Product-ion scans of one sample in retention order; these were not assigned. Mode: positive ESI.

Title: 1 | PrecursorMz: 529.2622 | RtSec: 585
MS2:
267.1176;0.07 263.1251;0.14 251.1289;0.10 249.1204;0.05 209.0779;0.07 205.0829;0.06 197.0760;0.07 193.0817;0.09
181.0440;0.07 165.0486;0.08 137.0562;0.05 133.0629;0.17 123.0361;0.10 121.0613;0.07 120.0855;0.11 119.0829;1.00
111.0415;0.08 104.0593;0.05 103.0515;0.08 99.0403;0.05 85.0229;0.05 83.0409;0.05

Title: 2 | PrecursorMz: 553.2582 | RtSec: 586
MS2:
553.2544;1.00 551.2964;0.06 550.6293;0.06 419.2000;0.06 309.1339;0.06 295.1510;0.06 267.1204;0.07 237.1111;0.11
223.0954;0.05 221.1080;0.06 209.0778;0.08 193.0789;0.08 181.0823;0.17 137.0544;0.10 123.0388;0.17

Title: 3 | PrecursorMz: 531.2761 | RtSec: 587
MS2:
529.3881;0.10 529.3480;0.06 285.1347;0.08 267.1205;0.06 237.1120;0.10 209.0770;0.08 197.0788;0.07 137.0580;0.06
133.0630;0.15 129.0511;0.07 123.0755;0.06 123.0393;0.06 120.0851;0.10 119.0824;1.00 107.0827;0.08

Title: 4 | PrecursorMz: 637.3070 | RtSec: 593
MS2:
637.3052;0.22 583.2556;0.04 582.2478;0.35 581.2427;1.00 527.1938;0.03 526.1807;0.08 525.1816;0.42 469.1151;0.10
394.0919;0.08 393.0878;0.47 351.1717;0.05 338.0251;0.08 337.0259;0.40 335.1429;0.05 331.1324;0.07 325.1581;0.03
323.1491;0.04 295.1117;0.05 293.1340;0.03 267.1236;0.04 261.0051;0.03 237.1138;0.03 183.0622;0.06 179.0684;0.03
177.0887;0.04 163.0123;0.05 147.1158;0.10 140.0657;0.03 123.0406;0.05

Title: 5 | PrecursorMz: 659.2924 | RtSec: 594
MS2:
659.2909;1.00 657.3479;0.03 583.2548;0.02 582.2437;0.02 343.1766;0.02 321.1285;0.02 311.1433;0.02 283.1154;0.02
255.1178;0.03 223.0957;0.05 221.1155;0.02 209.0763;0.05 181.0853;0.03 109.1021;0.02

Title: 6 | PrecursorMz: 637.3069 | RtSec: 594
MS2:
637.3071;0.20 583.2521;0.06 582.2467;0.29 581.2446;1.00 526.1866;0.12 525.1811;0.42 469.1196;0.12 449.1495;0.02
395.0932;0.02 394.0891;0.10 393.0872;0.62 338.0276;0.07 337.0240;0.56 295.1107;0.04 260.9939;0.02 239.0454;0.06
227.0462;0.02 189.1617;0.03 148.1194;0.02 147.1142;0.13 83.0449;0.02

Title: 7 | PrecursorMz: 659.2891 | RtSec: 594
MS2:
659.2886;1.00 650.2106;0.01 639.3113;0.01 583.2493;0.03 582.2401;0.04 581.2350;0.01 391.1631;0.02 296.1220;0.01
263.1260;0.01 255.1166;0.02 237.1106;0.01 209.0764;0.01 183.0622;0.01 181.0843;0.01 179.0619;0.01 137.0545;0.01
123.1128;0.01 123.0387;0.01

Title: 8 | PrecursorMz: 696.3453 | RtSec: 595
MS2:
660.2897;0.22 659.2871;1.00 638.3083;0.10 637.3050;0.22 583.2438;0.03 582.2477;0.16 581.2425;0.58 526.1823;0.04
525.1838;0.14 469.1162;0.04 394.0923;0.03 393.0883;0.14 337.0239;0.08 239.0456;0.02 147.1156;0.03 137.0527;0.02
123.0383;0.02 121.0586;0.02

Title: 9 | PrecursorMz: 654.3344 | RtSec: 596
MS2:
638.3079;0.12 637.3052;0.37 583.2440;0.07 582.2504;0.23 581.3304;0.04 581.2429;1.00 526.1866;0.12 525.1810;0.29
467.2719;0.04 394.0943;0.08 393.0861;0.29 337.1590;0.04 337.0231;0.22 335.1834;0.04 327.1875;0.04 325.1589;0.05
313.1566;0.03 311.1503;0.03 307.1428;0.05 295.1140;0.07 267.1214;0.03 265.1031;0.03 255.1159;0.04 237.1098;0.04
223.0967;0.05 209.0755;0.03 195.1053;0.04 181.0796;0.04 147.1139;0.04 123.0790;0.06 123.0382;0.07

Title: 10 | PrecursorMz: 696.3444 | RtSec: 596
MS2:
693.5027;0.03 692.5047;0.04 661.2881;0.03 660.2940;0.31 659.2858;1.00 638.3125;0.09 637.3074;0.32 583.2455;0.02
582.2465;0.14 581.2444;0.55 526.1879;0.07 525.1771;0.13 395.2061;0.03 393.0930;0.13 383.2123;0.02 381.1747;0.03
377.2667;0.02 370.1918;0.03 351.1870;0.02 337.0241;0.10 325.1666;0.03 321.1625;0.02 255.1207;0.04 249.1481;0.02
197.0778;0.04 193.0841;0.04 179.1036;0.02 137.0544;0.05 124.0441;0.03 123.0394;0.07

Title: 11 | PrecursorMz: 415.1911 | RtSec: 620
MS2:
415.1926;0.13 255.1191;0.05 243.0721;0.05 237.1093;0.06 209.0735;0.07 172.1135;0.64 123.0775;0.09 123.0371;0.12
121.0997;0.05 116.0494;1.00 109.0981;0.07 108.0726;0.05 97.0601;0.07

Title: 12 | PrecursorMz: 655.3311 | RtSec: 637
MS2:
653.2817;0.39 599.2166;0.16 598.2294;0.32 597.2200;1.00 542.1608;0.18 541.1550;0.66 485.0971;0.10 411.0617;0.07
410.0702;0.12 409.0641;0.62 385.1589;0.07 367.1696;0.07 353.1936;0.06 353.1552;0.07 353.0030;0.25 349.1985;0.08
349.1650;0.06 339.1835;0.06 339.1455;0.07 330.0995;0.09 329.0980;0.30 313.1622;0.08 295.1497;0.06 273.0240;0.06
237.1065;0.08 235.1277;0.10 209.0801;0.12 197.0058;0.06 193.0822;0.20 183.0615;0.07 181.0832;0.10 147.1142;0.14
137.0569;0.06 123.0392;0.19 121.0584;0.06 99.0199;0.09

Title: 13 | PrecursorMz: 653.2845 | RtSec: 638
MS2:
653.2815;0.42 599.2175;0.11 598.2255;0.28 597.2210;1.00 543.1628;0.08 542.1635;0.19 541.1600;0.67 485.0984;0.14
410.0689;0.14 409.0645;0.98 379.1663;0.04 353.0002;0.41 351.1793;0.04 330.0986;0.08 329.0992;0.44 293.1373;0.04
277.1394;0.04 276.9740;0.08 273.0378;0.08 255.0190;0.04 237.1137;0.06 221.1161;0.05 209.0773;0.08 197.0734;0.05
197.0032;0.07 195.0938;0.05 193.0788;0.06 189.1617;0.05 181.0786;0.04 175.0131;0.05 147.1139;0.23 137.0548;0.08
123.0398;0.11 121.0597;0.04 99.0226;0.26 97.0605;0.05

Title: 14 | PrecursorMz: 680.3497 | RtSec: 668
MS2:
644.2971;0.20 643.2940;1.00 622.3139;0.02 621.3124;0.07 566.2513;0.02 565.2498;0.07 510.1903;0.08 509.1864;0.23
454.1251;0.02 453.1236;0.09 335.1784;0.06 279.1149;0.11 271.2063;0.06 223.0510;0.09 215.1416;0.04

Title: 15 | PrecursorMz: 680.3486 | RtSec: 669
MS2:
644.2962;0.19 643.2944;1.00 622.3134;0.03 621.3170;0.07 566.2609;0.03 565.2495;0.08 510.1888;0.06 509.1863;0.24
454.1252;0.03 453.1238;0.08 335.1777;0.04 279.1151;0.13 271.2047;0.04 223.0515;0.11 215.1427;0.04

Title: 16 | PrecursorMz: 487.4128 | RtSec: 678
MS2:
487.4141;1.00 485.3966;0.07 431.2068;0.02 375.3117;0.03 281.1355;0.03 209.0749;0.04 197.0766;0.05 195.1030;0.04
193.0865;0.03 183.0615;0.02 181.0851;0.04 137.0546;0.02 123.0399;0.06 109.1004;0.02

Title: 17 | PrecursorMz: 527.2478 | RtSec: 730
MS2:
525.2875;0.34 393.2253;0.19 365.1929;0.21 329.1566;0.29 325.1620;0.28 323.1470;0.30 313.1644;0.35 295.1482;0.30
281.1321;0.25 279.1216;0.27 271.1121;0.24 267.1178;0.39 265.1325;0.21 265.1020;0.29 253.1048;0.24 251.1228;0.21
237.1123;0.26 225.1054;0.18 223.0929;0.42 221.1139;0.28 211.0900;0.26 209.0773;0.58 207.1001;0.19 197.0791;0.18
196.0720;0.19 195.0999;0.19 181.0818;0.47 179.1051;0.25 179.0678;0.26 165.0518;0.37 153.0529;0.26 137.0574;0.44
123.0757;0.19 123.0379;1.00 121.0582;0.25 109.0981;0.28

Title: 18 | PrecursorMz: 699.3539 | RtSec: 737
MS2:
393.2474;0.19 385.1755;0.24 383.2045;0.23 383.1812;0.23 381.1858;0.29 369.1912;0.21 355.1707;0.21 351.1754;0.23
341.1562;0.35 329.1564;0.29 325.1655;0.34 283.1137;0.21 281.1388;0.23 267.1187;0.25 255.1214;0.43 253.1414;0.18
253.1031;0.35 251.1260;0.26 239.0855;0.19 237.1090;0.33 235.1284;0.17 223.0929;0.22 211.0917;0.17 209.0780;0.32
207.0972;0.33 197.0772;0.29 195.0957;0.26 193.0830;0.38 181.0815;0.48 179.1041;0.34 177.0894;0.17 163.0707;0.20
153.0490;0.17 138.0601;0.18 137.0516;0.44 123.0365;1.00

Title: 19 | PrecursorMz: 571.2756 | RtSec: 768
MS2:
569.4893;0.20 383.2022;0.14 329.1577;0.26 325.1625;0.20 323.1465;0.17 313.1609;0.38 311.1467;0.36 297.1333;0.23
295.1494;0.17 269.1431;0.19 268.1273;0.15 267.1196;0.22 265.1471;0.19 265.1075;0.15 255.1155;0.16 254.1076;0.14
253.1403;0.19 253.1046;0.24 251.1271;0.38 251.0888;0.14 237.1199;0.20 223.0969;0.16 221.1140;0.35 209.0767;0.50
207.0998;0.22 197.0763;0.25 195.1027;0.33 193.0816;0.19 183.0655;0.23 181.0816;0.48 179.1018;0.21 179.0629;0.18
178.0954;0.19 137.0533;0.42 123.0385;1.00 121.0608;0.42

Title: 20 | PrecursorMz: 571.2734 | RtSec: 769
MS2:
569.4938;0.22 569.3026;0.14 329.1482;0.14 327.1337;0.13 325.1652;0.19 313.1617;0.31 311.1501;0.18 293.1697;0.14
280.1272;0.13 279.1542;0.13 267.1200;0.20 265.1045;0.18 263.1247;0.13 255.1134;0.24 253.1037;0.31 251.1219;0.34
239.1253;0.13 237.1088;0.29 235.1259;0.20 211.0934;0.18 209.0766;0.43 207.0997;0.26 197.0791;0.25 195.0976;0.55
195.0618;0.16 193.0838;0.18 191.0680;0.13 183.0655;0.22 181.0816;0.48 179.0670;0.15 177.0898;0.14 155.0669;0.16
153.0494;0.13 137.0556;0.73 123.0383;1.00 121.0563;0.37

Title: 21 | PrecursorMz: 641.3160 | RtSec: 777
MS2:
639.5366;0.09 351.1755;0.08 341.1576;0.12 337.1628;0.10 335.1854;0.08 329.1555;0.15 325.1616;0.14 323.1447;0.09
313.1624;0.11 307.1504;0.09 295.1501;0.12 281.0980;0.08 279.1205;0.12 267.1190;0.15 255.1199;0.24 253.1056;0.08
251.1280;0.11 251.0902;0.09 239.0895;0.08 237.1093;0.20 235.1310;0.10 223.0954;0.18 221.1146;0.10 211.0945;0.10
209.0773;0.34 207.0969;0.08 197.0787;0.15 195.0991;0.19 193.0828;0.28 183.0624;0.17 181.0823;0.27 179.0673;0.16
165.0498;0.12 137.0549;0.35 123.0386;1.00 121.0596;0.17

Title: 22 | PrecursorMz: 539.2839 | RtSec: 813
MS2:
351.1759;0.05 300.3132;0.03 299.3065;0.16 295.1532;0.06 295.1116;0.03 293.1411;0.03 283.2841;0.25 282.2798;1.00
281.2969;0.10 281.1012;0.03 279.1179;0.03 277.1440;0.04 267.1198;0.05 265.1378;0.02 263.1287;0.03 253.1060;0.03
251.1245;0.04 249.1125;0.03 239.1239;0.02 237.1065;0.09 235.1297;0.03 235.0949;0.04 223.0942;0.06 222.1185;0.03
221.1144;0.03 209.0781;0.03 197.0769;0.05 195.0959;0.06 193.0847;0.06 181.0831;0.09 179.0672;0.04 165.0456;0.03
163.0724;0.03 137.0537;0.07 123.0388;0.14 121.0574;0.03

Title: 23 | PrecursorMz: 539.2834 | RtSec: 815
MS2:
537.2368;0.02 407.2057;0.02 351.1772;0.03 311.1473;0.02 309.1674;0.02 300.3098;0.02 299.3074;0.19 295.1525;0.02
293.1753;0.03 293.1359;0.03 284.2827;0.03 283.2840;0.23 282.2806;1.00 281.2946;0.11 281.1352;0.03 279.1203;0.04
277.1375;0.02 267.1204;0.03 255.1208;0.03 253.1408;0.02 251.1252;0.03 237.1092;0.05 235.1294;0.03 221.1151;0.03
209.0792;0.03 195.0962;0.02 193.0817;0.04 181.0811;0.04 179.0677;0.03 165.0518;0.03 137.0564;0.04 123.0382;0.11
121.0597;0.04

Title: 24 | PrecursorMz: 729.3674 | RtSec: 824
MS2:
687.4440;0.15 686.4399;0.55 685.4379;1.00 237.1102;0.02 137.0540;0.03 123.0397;0.03

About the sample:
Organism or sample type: Homo sapiens
MS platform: maXis
Preparation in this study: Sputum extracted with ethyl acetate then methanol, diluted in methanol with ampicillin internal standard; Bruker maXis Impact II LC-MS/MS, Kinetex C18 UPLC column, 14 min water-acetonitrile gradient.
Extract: ethyl acetate and methanol
Method: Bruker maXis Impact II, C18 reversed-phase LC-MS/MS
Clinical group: cystic fibrosis
Material: sputum
Project: Longitudinal CF Sputum Samples
MassIVE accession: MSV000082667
